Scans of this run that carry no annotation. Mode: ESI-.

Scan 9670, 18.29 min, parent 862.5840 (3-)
1615.161 56
1555.311 70
721.248 56
702.106 100

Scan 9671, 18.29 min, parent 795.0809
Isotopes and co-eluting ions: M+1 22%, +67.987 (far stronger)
795.088 99
734.745 23
507.770 22
421.793 27
219.004 100
159.854 21
134.857 21

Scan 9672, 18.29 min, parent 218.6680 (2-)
232.562 6
199.000 16
198.981 31
190.993 11
186.888 7
181.897 10
178.992 20
175.037 13
174.989 53
172.883 15
170.987 16
159.860 33
158.892 26
157.885 12
154.991 8
142.991 5
142.898 13
135.024 7
132.990 7
128.869 10
127.870 100
74.687 6
66.980 6
65.313 5
61.987 28
60.660 11
59.953 6
50.659 6

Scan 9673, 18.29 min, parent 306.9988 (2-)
307.000 100
301.659 4
286.992 29
266.989 7
247.001 3
240.989 3
236.998 3
232.105 3
217.287 9
217.260 8
202.565 3
158.976 3
142.085 2
135.060 2
133.202 3
129.310 2
82.181 2
60.657 3
59.972 2

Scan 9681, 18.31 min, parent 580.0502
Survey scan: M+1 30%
580.050 100
560.043 3
559.036 2
505.511 1
491.045 2
367.036 9
347.029 1
322.144 1
287.266 1
242.824 1
60.943 1

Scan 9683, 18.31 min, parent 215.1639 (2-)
219.106 4
194.988 7
182.859 18
170.870 3
166.992 4
157.863 25
126.880 6
125.872 100
122.893 4

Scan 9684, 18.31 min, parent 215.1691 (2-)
219.093 5
194.987 8
182.859 14
170.870 3
166.992 4
157.863 27
126.880 8
125.872 100
122.893 5

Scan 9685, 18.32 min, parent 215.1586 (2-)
219.078 5
194.988 6
182.859 14
166.992 5
157.863 28
126.881 7
125.872 100
122.894 4

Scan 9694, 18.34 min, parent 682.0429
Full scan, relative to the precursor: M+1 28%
682.043 46
650.053 11
623.987 4
463.774 3
453.033 100
296.816 4
239.012 5
235.818 3
231.024 4
229.010 4
213.014 35
149.148 3
143.011 19
121.871 3
60.941 8

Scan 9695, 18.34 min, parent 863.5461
702.017 41
448.187 27
213.015 100
143.893 25
68.071 25
60.945 31
60.942 51

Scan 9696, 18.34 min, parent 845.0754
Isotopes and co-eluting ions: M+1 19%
845.074 71
435.028 22
389.971 22
218.990 100
164.940 25
88.960 24

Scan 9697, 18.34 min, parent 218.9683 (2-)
237.857 13
202.888 20
201.879 26
201.835 74
199.000 29
198.982 35
190.992 27
186.887 20
184.876 23
178.992 22
175.037 28
174.990 100
172.883 38
170.987 27
160.842 71
159.893 37
158.892 39
157.884 21
143.898 15
142.897 17
132.989 14
129.867 49
128.871 15
127.869 24
61.987 49
60.590 15

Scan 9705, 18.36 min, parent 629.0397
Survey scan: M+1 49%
629.039 100
609.036 2
540.037 1
481.004 1
472.035 1
417.072 1
347.011 1
301.711 2
271.032 1
215.089 1
215.061 2
215.029 10
214.996 2
214.971 1
183.019 1
60.945 2
60.942 1

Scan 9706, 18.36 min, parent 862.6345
850.245 51
702.770 75
459.329 52
435.019 42
434.423 43
364.153 43
213.014 100
212.070 44
60.942 93

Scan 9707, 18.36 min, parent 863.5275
772.100 25
440.257 26
435.026 35
365.975 23
218.993 100
213.015 44
170.042 23
92.002 22
84.991 23
64.042 20

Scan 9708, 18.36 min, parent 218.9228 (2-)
202.886 24
201.881 18
201.835 64
199.000 32
198.981 44
190.992 21
187.890 15
186.888 18
178.993 25
175.037 31
174.989 100
172.883 23
170.987 24
161.856 16
160.842 65
159.894 29
158.893 24
157.885 16
142.897 23
129.867 60
128.870 16
127.869 24
61.987 55
60.621 20

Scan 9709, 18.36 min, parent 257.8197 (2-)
221.842 100
219.845 51

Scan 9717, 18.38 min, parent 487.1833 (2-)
487.183 71
473.646 5
355.916 6
259.106 100
258.414 6
219.101 25
201.808 5
173.059 12
167.422 5
142.499 6
112.083 5
110.832 6
96.901 5
85.420 5
85.040 7
84.187 5
80.418 5
78.924 6
73.040 84
60.589 12

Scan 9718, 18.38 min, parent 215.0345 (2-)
219.085 6
194.987 9
182.859 24
166.992 7
159.042 4
157.862 29
128.995 3
126.880 7
125.872 100
122.893 3

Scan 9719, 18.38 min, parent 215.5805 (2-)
219.084 4
194.987 4
182.859 7
170.871 5
157.863 29
126.880 8
125.872 100

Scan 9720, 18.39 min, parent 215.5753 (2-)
194.987 3
182.860 5
170.870 4
157.863 29
126.880 8
125.872 100

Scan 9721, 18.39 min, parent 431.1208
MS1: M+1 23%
431.123 20
411.005 17
390.999 14
370.988 6
231.075 100
215.967 15
215.940 41
209.989 5
199.037 73
192.198 5
173.074 8
173.058 55
143.050 7
97.990 6
51.929 4

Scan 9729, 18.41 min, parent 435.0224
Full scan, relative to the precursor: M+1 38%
435.023 100
415.014 2
395.012 1
367.018 1
347.012 2
327.007 3
307.003 1
301.703 1
60.944 1

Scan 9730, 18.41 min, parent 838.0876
838.097 52
310.772 32
287.857 31
283.265 36
219.063 100
193.036 37
89.120 31
82.945 30
64.024 30
61.928 26

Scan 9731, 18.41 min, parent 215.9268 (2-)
157.863 26
126.881 9
125.872 100
61.987 5

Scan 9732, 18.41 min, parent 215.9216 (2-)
170.871 4
157.862 27
126.880 8
125.872 100
61.987 4

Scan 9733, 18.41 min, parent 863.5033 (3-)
1802.169 68
701.875 65
435.021 100

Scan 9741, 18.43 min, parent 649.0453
649.046 100
629.039 3
539.028 1
521.023 2
435.023 20
387.025 3
367.021 2
347.013 2
327.008 2
214.035 1
213.015 3
71.908 1
60.943 4

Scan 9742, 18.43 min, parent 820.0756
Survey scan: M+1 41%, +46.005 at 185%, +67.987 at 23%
820.076 100
735.106 16
717.645 17
572.376 17
331.103 15
218.160 52
218.133 34
80.954 15

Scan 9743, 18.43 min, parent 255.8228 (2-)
219.845 100

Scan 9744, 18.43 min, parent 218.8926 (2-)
220.944 12
204.882 11
202.888 24
201.880 19
201.835 67
199.000 25
198.982 39
190.992 16
186.888 20
184.877 18
178.992 22
175.037 26
174.990 100
172.883 20
170.987 21
161.856 12
160.842 45
159.892 15
158.893 16
157.883 14
154.992 18
142.897 31
129.867 37
128.869 14
127.870 15
80.916 12
61.987 43
60.950 24

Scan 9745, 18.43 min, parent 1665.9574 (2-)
1357.214 24
712.147 100
293.088 23
268.314 24
169.248 29

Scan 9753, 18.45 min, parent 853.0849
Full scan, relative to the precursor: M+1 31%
853.092 100
458.295 18
218.928 55
218.902 29
217.040 17
213.014 24

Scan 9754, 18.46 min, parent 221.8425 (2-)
239.853 1
221.843 100
215.749 3
204.884 1
203.831 2
202.887 1
186.873 1
184.876 1
177.035 1
176.837 1
162.839 3
161.893 1
154.991 1
60.785 1

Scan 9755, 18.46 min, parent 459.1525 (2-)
459.151 27
301.703 6
245.091 100
215.778 3
215.748 19
215.715 5
60.943 4
60.939 3
60.780 4

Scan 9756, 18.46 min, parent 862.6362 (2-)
888.366 27
702.466 64
459.494 27
301.703 100
290.152 31
217.228 27
213.013 50
113.381 26
102.220 26
96.966 28
94.139 34
60.942 61

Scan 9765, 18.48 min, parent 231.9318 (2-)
218.924 11
204.884 10
187.942 68
186.934 49
183.893 7
181.897 35
175.941 97
160.045 9
159.860 14
159.043 6
157.931 9
147.946 15
144.923 26
143.951 43
142.944 30
141.935 8
129.935 28
128.929 7
128.877 7
127.869 47
116.928 52
115.920 66
113.941 11
100.933 42
99.925 100
84.938 19
60.944 5
60.941 10

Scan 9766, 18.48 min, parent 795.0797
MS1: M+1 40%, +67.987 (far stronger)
795.083 100
702.957 28
702.839 32
593.794 24
449.476 21
301.705 49
190.982 23
165.043 19
159.109 18
80.979 19
60.944 44
60.941 39

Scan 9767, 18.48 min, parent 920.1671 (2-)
920.162 33
772.770 24
632.441 24
371.450 23
219.002 100
210.913 20
142.042 21
79.001 20
77.555 23

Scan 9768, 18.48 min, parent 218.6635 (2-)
200.891 8
199.000 15
198.982 16
196.106 5
186.888 7
181.897 9
179.014 6
178.993 14
175.037 16
174.989 49
172.883 14
170.987 14
159.859 22
158.892 19
158.029 6
142.898 11
130.888 5
128.869 8
127.869 100
119.464 5
100.933 5
93.281 5
83.621 5
74.727 4
70.895 4
70.211 5
61.987 26
60.622 8

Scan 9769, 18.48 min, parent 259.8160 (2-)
259.817 4
223.839 61
221.842 100
218.075 3
218.050 5

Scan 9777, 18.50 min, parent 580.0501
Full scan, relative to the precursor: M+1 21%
580.050 100
560.044 2
559.036 2
540.036 1
539.037 1
523.591 1
491.046 2
389.010 1
367.036 10
279.284 1
191.950 1
142.850 1
68.102 1
60.945 1
60.942 2

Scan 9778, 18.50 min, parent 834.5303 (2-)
745.796 29
283.264 100
219.108 45
219.083 76
135.762 29
79.493 27
78.958 32
72.462 26
60.590 57

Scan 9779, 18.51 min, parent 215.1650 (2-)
194.987 8
182.860 14
170.870 4
166.992 4
157.863 30
126.880 9
125.872 100
122.893 4
61.987 3

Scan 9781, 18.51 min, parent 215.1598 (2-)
194.987 5
182.860 11
170.870 5
166.992 4
157.863 27
126.880 9
125.872 100
122.893 5

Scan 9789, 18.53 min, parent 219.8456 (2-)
219.845 100
202.887 2
201.879 1
201.834 2
184.876 1
161.857 1
160.842 2
159.894 1
129.866 2

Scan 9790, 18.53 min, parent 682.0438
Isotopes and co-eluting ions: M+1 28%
682.043 46
650.054 11
622.230 4
566.005 4
470.704 4
453.034 100
428.248 4
239.011 4
229.011 5
213.014 45
143.010 20
136.911 4
96.078 4
60.943 9

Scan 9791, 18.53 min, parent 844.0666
844.067 52
505.691 43
219.008 74
218.983 100
113.105 44
85.878 44

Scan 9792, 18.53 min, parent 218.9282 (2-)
202.887 29
201.880 29
201.834 81
198.999 30
198.982 51
190.992 28
184.876 36
178.992 32
175.036 32
174.990 100
172.883 42
171.004 18
170.987 39
161.857 19
160.842 75
159.893 21
157.884 20
142.898 26
129.867 54
128.869 22
127.870 34
61.987 67
60.941 27

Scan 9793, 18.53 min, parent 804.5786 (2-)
702.221 54
455.573 33
301.650 61
281.249 100
255.235 81
168.944 42
72.923 29
60.941 68
60.937 57
59.786 36

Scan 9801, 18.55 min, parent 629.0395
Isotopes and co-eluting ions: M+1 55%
629.039 100
521.021 2
233.154 1
215.070 2
215.042 9
215.006 9
214.978 3
214.950 2
202.844 1
62.037 1
60.943 4
57.923 1

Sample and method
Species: Danio rerio
MS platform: Thermo Q Exactive HF-X Orbitrap
Study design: Lipidomics of skeletal muscle from zebrafish lacking Tango2, a gene mutated in human episodic rhabdomyolysis, compared with wild-type siblings. The study asks how Tango2 deficiency alters glycerolipid composition at the basal state.
This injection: genotype: wild type; material: muscle; time: 4 weeks; method: reversed phase C18, positive/negative switching, lipidomics; chromatography: Reversed phase; ACQUITY UPLC BEH C18 (100 x 2.1mm,1.7um)
Dataset: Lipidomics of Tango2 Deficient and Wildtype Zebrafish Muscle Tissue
